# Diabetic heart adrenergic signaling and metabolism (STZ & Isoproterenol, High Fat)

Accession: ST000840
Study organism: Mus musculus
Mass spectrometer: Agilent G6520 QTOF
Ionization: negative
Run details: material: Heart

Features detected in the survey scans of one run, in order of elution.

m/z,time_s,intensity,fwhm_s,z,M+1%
476.335,1078,1.5e3,71,-,-
637.354,1078,8.3e2,13,-,-
464.274,1079,9.2e2,16,-,-
637.349,1079,9.0e2,86,-,-
176.904,1079,7.4e2,11,-,-
432.270,1080,9.6e2,23,-,-
365.890,1080,8.6e2,50,-,-
255.236,1081,9.6e2,7,-,-
582.369,1081,7.9e2,46,-,-
504.302,1083,1.2e3,43,-,-
475.291,1083,8.6e2,42,-,-
347.214,1083,8.1e2,17,-,-
402.151,1083,7.2e2,10,-,-
146.029,1083,7.2e2,60,-,-
448.279,1084,1.1e3,5,-,-
311.907,1084,1.0e3,12,-,-
174.059,1084,8.5e2,13,-,-
347.208,1084,7.9e2,8,-,-
329.099,1084,7.2e2,12,-,-
290.909,1085,1.2e3,60,-,-
347.092,1085,1.1e3,40,-,-
505.281,1085,9.9e2,11,-,-
211.082,1085,9.0e2,8,-,-
197.958,1085,6.9e2,44,-,-
460.234,1085,6.9e2,16,-,-
485.273,1086,7.4e2,10,-,-
671.336,1086,7.4e2,72,-,-
409.282,1086,7.3e2,29,-,-
326.028,1086,7.1e2,12,-,-
959.979,1087,1.1e3,15,-,-
375.185,1087,7.2e2,11,-,-
257.930,1088,1.2e3,6,-,-
416.271,1088,1.2e3,108,-,-
216.912,1088,6.8e2,8,-,-
339.035,1089,1.3e3,51,-,-
329.094,1089,7.9e2,22,-,-
532.319,1089,7.6e2,16,-,-
155.948,1090,1.3e3,145,-,-
270.903,1090,1.1e3,7,-,-
341.033,1090,7.9e2,34,-,-
671.346,1090,6.8e2,15,-,-
211.079,1091,9.1e2,58,-,-
499.279,1091,7.7e2,46,-,-
938.005,1092,1.5e3,468,-,-
250.981,1092,1.2e3,20,-,-
436.282,1092,7.8e2,9,-,-
515.286,1093,1.4e3,70,-,-
255.232,1093,9.3e2,38,-,-
465.254,1093,8.8e2,44,-,-
375.176,1093,7.5e2,14,-,-
486.255,1093,7.5e2,4,-,-
491.269,1094,1.2e3,51,-,-
364.237,1095,1.0e3,6,-,-
346.884,1095,7.9e2,17,-,-
138.941,1095,7.3e2,64,-,-
275.111,1096,1.0e3,26,-,-
446.243,1096,8.2e2,21,-,-
531.298,1096,8.1e2,32,-,-
195.907,1097,9.3e2,20,-,-
263.114,1098,1.3e3,10,-,-
490.287,1098,1.1e3,12,-,-
233.102,1098,9.2e2,7,-,-
472.252,1098,8.0e2,17,-,-
272.885,1099,1.4e3,43,-,-
346.881,1099,9.4e2,25,-,-
289.067,1100,9.2e2,9,-,-
294.891,1101,1.2e3,111,-,-
248.973,1101,7.1e2,32,-,-
257.926,1102,1.5e3,32,-,-
517.283,1102,9.6e2,52,-,-
326.023,1103,8.0e2,16,-,-
1122.019,1103,7.8e2,102,-,-
195.032,1103,6.8e2,11,-,-
491.276,1104,1.3e3,9,-,-
418.233,1104,1.0e3,26,-,-
532.312,1104,8.3e2,23,-,-
431.280,1104,7.3e2,18,-,-
304.170,1105,9.6e2,20,-,-
278.156,1105,8.4e2,6,-,-
219.089,1105,7.7e2,12,-,-
450.312,1106,1.4e3,18,1,46
352.859,1106,1.0e3,15,-,-
259.922,1106,9.2e2,84,-,-
321.195,1106,7.0e2,30,-,-
333.177,1106,6.8e2,22,-,-
448.277,1107,9.6e2,35,-,-
297.825,1108,1.1e3,50,-,-
211.082,1108,9.2e2,12,-,-
249.038,1108,8.4e2,5,-,-
283.265,1108,8.0e2,36,-,-
486.253,1108,7.9e2,20,-,-
728.149,1108,7.8e2,8,-,-
473.276,1108,1.4e3,24,-,-
176.897,1108,8.1e2,13,-,-
260.920,1108,7.7e2,37,-,-
465.256,1108,7.3e2,8,-,-
329.099,1109,6.8e2,9,-,-
293.892,1110,1.4e3,52,-,-
418.239,1110,1.0e3,11,-,-
276.056,1110,9.2e2,9,-,-
337.901,1110,7.7e2,39,-,-
403.000,1110,7.3e2,48,-,-
278.153,1111,8.1e2,13,-,-
404.232,1111,7.5e2,23,-,-
289.911,1112,1.4e3,175,-,-
249.043,1112,1.1e3,13,-,-
365.892,1112,1.0e3,40,-,-
191.061,1112,7.9e2,16,-,-
203.092,1112,7.2e2,13,-,-
274.883,1113,1.5e3,21,-,-
235.924,1113,9.6e2,34,-,-
517.275,1113,9.2e2,12,-,-
255.234,1113,8.2e2,19,-,-
347.212,1113,7.8e2,24,-,-
473.283,1114,1.5e3,16,-,-
459.307,1114,1.1e3,30,-,-
370.871,1114,1.0e3,49,-,-
432.273,1114,8.6e2,9,-,-
189.076,1115,8.4e2,12,-,-
233.106,1115,7.3e2,10,-,-
335.904,1115,7.1e2,64,-,-
475.295,1116,9.6e2,14,-,-
472.257,1116,7.0e2,11,-,-
116.961,1117,1.4e3,5,-,-
339.037,1117,1.2e3,11,-,-
161.046,1117,1.0e3,9,-,-
191.056,1117,8.5e2,13,-,-
365.230,1117,8.4e2,14,-,-
330.926,1117,7.6e2,9,-,-
709.944,1118,1.3e3,38,-,-
352.859,1118,1.0e3,6,-,-
177.040,1118,9.1e2,10,-,-
299.820,1118,7.5e2,26,-,-
274.885,1119,1.4e3,7,-,-
572.083,1119,9.1e2,8,-,-
396.868,1119,8.5e2,9,-,-
513.295,1119,8.0e2,14,-,-
529.293,1119,7.5e2,15,-,-
176.905,1119,7.4e2,8,-,-
607.377,1119,6.9e2,53,-,-
147.031,1120,1.2e3,4,-,-
477.267,1120,1.2e3,17,-,-
309.102,1120,1.1e3,18,-,-
450.317,1121,1.3e3,15,-,-
145.054,1121,1.0e3,5,-,-
225.069,1121,9.8e2,6,-,-
297.828,1121,9.1e2,5,-,-
339.042,1121,8.4e2,5,-,-
345.096,1122,1.0e3,3,-,-
260.926,1122,7.4e2,7,-,-
310.912,1124,1.4e3,5,-,-
293.903,1124,8.9e2,3,-,-
464.279,1124,8.4e2,54,-,-
680.119,1124,7.3e2,8,-,-
450.324,1125,1.2e3,9,-,-
435.297,1126,1.4e3,7,-,-
416.282,1126,1.2e3,11,-,-
477.283,1126,9.4e2,5,-,-
404.244,1126,8.4e2,12,-,-
499.289,1126,7.6e2,6,-,-
347.222,1126,7.1e2,11,-,-
263.019,1127,1.1e3,11,-,-
465.257,1127,8.5e2,13,-,-
542.079,1128,1.3e3,11,-,-
274.045,1128,1.2e3,4,-,-
501.279,1128,1.0e3,8,-,-
432.278,1128,9.4e2,12,-,-
309.006,1128,9.0e2,8,-,-
122.981,1129,1.5e3,4,-,-
734.126,1129,1.5e3,11,-,-
392.956,1129,1.4e3,8,-,-
159.023,1129,1.1e3,7,-,-
115.112,1129,9.6e2,8,-,-
530.330,1129,8.7e2,14,-,-
316.977,1129,7.9e2,12,-,-
136.036,1129,7.6e2,8,-,-
238.004,1130,1.3e3,7,-,-
156.958,1130,1.0e3,8,-,-
278.166,1130,8.4e2,8,-,-
283.277,1130,7.0e2,10,-,-
637.358,1130,7.0e2,11,-,-
476.346,1131,1.3e3,10,-,-
176.058,1131,9.9e2,4,-,-
958.225,1131,7.9e2,9,-,-
177.049,1131,7.7e2,9,-,-
146.038,1131,7.4e2,11,-,-
330.933,1131,6.9e2,12,-,-
581.378,1132,1.4e3,6,-,-
59.024,1132,1.0e3,7,-,-
465.266,1132,7.8e2,7,-,-
491.278,1133,9.8e2,17,-,-
828.991,1134,1.1e3,137,-,-
464.287,1134,7.8e2,6,-,-
462.274,1135,1.5e3,52,-,-
448.274,1135,7.4e2,36,-,-
444.247,1135,7.3e2,8,-,-
532.325,1135,7.1e2,12,-,-
485.275,1135,6.8e2,14,-,-
274.883,1136,1.4e3,19,-,-
714.128,1136,1.1e3,9,-,-
